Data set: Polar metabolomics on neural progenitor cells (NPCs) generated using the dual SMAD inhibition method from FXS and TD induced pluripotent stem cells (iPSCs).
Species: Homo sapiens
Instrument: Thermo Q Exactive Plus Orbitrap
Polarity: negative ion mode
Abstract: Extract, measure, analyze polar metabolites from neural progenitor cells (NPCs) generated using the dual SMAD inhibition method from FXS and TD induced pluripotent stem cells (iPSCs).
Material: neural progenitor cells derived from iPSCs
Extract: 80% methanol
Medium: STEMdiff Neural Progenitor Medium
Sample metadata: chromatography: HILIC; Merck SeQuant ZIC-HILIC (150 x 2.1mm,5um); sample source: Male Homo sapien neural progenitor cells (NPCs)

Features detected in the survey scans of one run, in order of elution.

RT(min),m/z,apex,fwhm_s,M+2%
16.01,165.066,2.3e5,26,-
16.01,281.116,1.9e5,16,-
16.01,187.081,1.9e5,29,-
16.01,203.068,1.8e5,12,-
16.01,187.098,1.8e5,19,-
16.01,270.111,1.6e5,37,-
16.01,214.109,1.6e5,14,-
16.01,211.062,1.5e5,9,-
16.01,297.111,1.4e5,37,-
16.09,198.954,1.6e5,7,-
16.11,169.061,1.7e5,20,-
16.16,241.084,5.0e5,30,-
16.16,253.085,2.8e5,11,-
16.16,273.111,2.1e5,13,-
16.16,199.098,1.6e5,20,-
16.18,96.008,1.4e6,24,-
16.18,150.030,1.4e6,32,-
16.18,74.023,1.3e6,223,-
16.18,166.061,1.3e6,48,-
16.18,172.062,1.3e6,86,-
16.18,138.030,1.3e6,30,-
16.18,140.045,1.3e6,24,-
16.18,178.061,1.2e6,30,-
16.18,113.034,1.2e6,24,-
16.18,139.050,1.2e6,30,-
16.18,191.057,1.2e6,32,-
16.18,214.073,1.1e6,42,-
16.18,114.018,1.1e6,29,-
16.18,173.082,1.0e6,55,-
16.18,179.057,1.0e6,30,-
16.18,216.089,1.0e6,53,-
16.18,193.072,1.0e6,30,-
16.18,205.073,9.3e5,48,-
16.18,147.030,9.0e5,30,-
16.18,108.055,8.8e5,32,-
16.18,151.050,8.6e5,48,-
16.18,134.071,8.2e5,30,-
16.18,176.046,8.1e5,42,-
16.18,160.062,7.8e5,29,-
16.18,177.041,7.3e5,30,-
16.18,98.035,7.2e5,24,-
16.18,76.003,7.2e5,12,-
16.18,97.003,7.1e5,12,-
16.18,96.055,7.0e5,86,-
16.18,108.038,6.6e5,32,-
16.18,165.077,6.5e5,30,-
16.18,151.061,6.5e5,29,-
16.18,135.066,6.3e5,30,-
16.18,162.030,6.1e5,40,-
16.18,76.987,6.0e5,10,-
16.18,115.014,5.9e5,23,-
16.18,141.029,5.8e5,27,-
16.18,100.003,5.7e5,29,-
16.18,162.078,5.7e5,55,-
16.18,165.041,5.6e5,29,-
16.18,191.093,5.5e5,65,-
16.18,123.030,5.5e5,30,-
16.18,196.062,5.4e5,53,-
16.18,176.057,5.4e5,24,-
16.18,218.068,5.4e5,30,-
16.18,168.041,5.2e5,32,-
16.18,155.045,4.8e5,29,-
16.18,207.088,4.8e5,22,-
16.18,153.030,4.7e5,32,-
16.18,169.051,4.5e5,30,-
16.18,178.072,4.2e5,12,-
16.18,199.073,4.2e5,30,-
16.18,129.029,4.1e5,24,-
16.18,146.046,4.1e5,24,-
16.18,219.088,4.0e5,53,-
16.18,79.029,4.0e5,23,-
16.18,126.018,3.9e5,24,-
16.18,119.035,3.9e5,29,-
16.18,72.992,3.8e5,23,-
16.18,141.066,3.8e5,30,-
16.18,127.014,3.7e5,24,-
16.18,100.998,3.4e5,6,-
16.18,240.089,3.3e5,30,-
16.18,188.093,3.1e5,40,-
16.18,112.003,3.1e5,29,-
16.18,156.041,3.1e5,29,-
16.18,207.052,3.1e5,45,-
16.18,93.044,3.1e5,29,-
16.18,182.046,2.7e5,39,-
16.18,192.041,2.5e5,30,-
16.18,166.025,2.5e5,29,-
16.18,174.030,2.3e5,42,-
16.18,143.045,2.3e5,26,-
16.18,172.070,2.3e5,55,-
16.18,195.052,2.3e5,30,-
16.18,96.044,2.3e5,13,-
16.18,197.083,2.2e5,12,-
16.18,73.015,2.1e5,7,-
16.18,195.088,1.9e5,24,-
16.18,170.056,1.9e5,29,-
16.18,188.082,1.8e5,23,-
16.18,178.025,1.8e5,14,-
16.18,112.998,1.5e5,14,-
16.18,202.062,1.5e5,9,-
16.18,93.019,1.5e5,10,-
16.21,111.055,1.2e6,32,-
16.21,120.019,1.1e6,30,-
16.21,135.030,1.1e6,29,-
16.21,137.046,9.6e5,23,-
16.21,127.050,8.3e5,30,-
16.21,110.023,7.9e5,26,-
16.21,104.024,7.8e5,12,-
16.21,154.061,7.6e5,30,-
16.21,84.019,7.2e5,23,-
16.21,174.078,6.8e5,30,-
16.21,94.040,5.4e5,13,-
16.21,180.077,4.7e5,55,-
16.21,229.084,4.5e5,30,-
16.21,194.056,4.5e5,40,-
16.21,117.045,4.3e5,30,-
16.21,192.077,4.0e5,53,-
16.21,220.084,3.8e5,27,-
16.21,85.003,3.6e5,12,-
16.21,246.100,3.5e5,14,-
16.21,167.056,3.4e5,48,-
16.21,221.068,3.1e5,30,-
16.21,153.066,2.9e5,55,-
16.21,85.039,2.8e5,9,-
16.21,259.095,2.6e5,30,-
16.21,234.100,2.4e5,14,-
16.21,231.100,2.4e5,12,-
16.21,96.019,2.3e5,26,-
16.21,153.041,2.2e5,29,-
16.21,152.082,2.1e5,30,-
16.21,165.030,2.1e5,29,-
16.21,192.052,2.0e5,24,-
16.21,248.079,2.0e5,30,-
16.21,142.061,2.0e5,17,-
16.21,223.083,1.7e5,13,-
16.21,142.050,1.7e5,16,-
16.21,260.079,1.6e5,30,-
16.21,140.034,1.6e5,10,-
16.21,141.020,1.5e5,12,-
